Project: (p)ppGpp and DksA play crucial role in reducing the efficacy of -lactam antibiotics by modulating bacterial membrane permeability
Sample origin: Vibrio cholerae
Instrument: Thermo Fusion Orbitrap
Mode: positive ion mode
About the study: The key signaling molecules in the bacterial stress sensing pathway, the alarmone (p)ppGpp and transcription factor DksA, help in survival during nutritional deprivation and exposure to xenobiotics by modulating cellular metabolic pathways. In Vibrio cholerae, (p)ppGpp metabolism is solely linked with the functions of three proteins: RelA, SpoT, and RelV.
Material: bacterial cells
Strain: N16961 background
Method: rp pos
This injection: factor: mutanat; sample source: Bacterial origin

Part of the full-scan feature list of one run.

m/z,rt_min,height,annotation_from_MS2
663.4544,10.59,1.1e5,
676.4915,10.59,9.8e4,
731.5420,10.59,3.9e4,
309.2037,10.62,2.7e5,
335.1652,10.62,1.5e5,
311.2581,10.62,1.2e5,C19H35O3+
483.2718,10.62,1.1e5,C22H43O9P [M+H]+
357.1472,10.62,1.0e5,
505.2537,10.62,7.9e4,
465.2612,10.62,6.5e4,
287.2218,10.62,6.2e4,
304.2483,10.62,5.6e4,
685.4360,10.62,5.0e4,
431.1789,10.62,4.4e4,
531.4080,10.62,4.2e4,
293.2087,10.65,2.1e5,
284.2948,10.65,7.5e4,
355.2149,10.65,5.2e4,
259.2057,10.68,1.1e5,
281.1875,10.68,3.9e4,
272.2584,10.71,2.0e5,Myristoyl Ethanolamide; C16H33NO2 [M+H]+
363.7228,10.74,1.6e5,
228.2322,10.74,7.3e4,
355.7340,10.74,6.6e4,
371.7089,10.74,3.7e4,
688.4915,10.77,9.9e6,
399.3581,10.77,8.3e5,
364.2611,10.77,4.3e5,
710.4728,10.77,3.7e5,
698.4991,10.77,6.4e4,
695.4647,10.77,5.4e4,
321.2399,10.77,5.3e4,
319.2843,10.77,4.0e4,
351.7228,10.80,1.7e5,
299.2581,10.80,6.8e4,
371.2581,10.80,4.9e4,
313.2737,10.80,4.7e4,
303.2319,10.80,4.0e4,
664.4914,10.83,1.0e7,PE 30:0; C35H70NO8P [M+H]+
686.4732,10.83,3.7e5,C35H70NO8P [M+Na]+
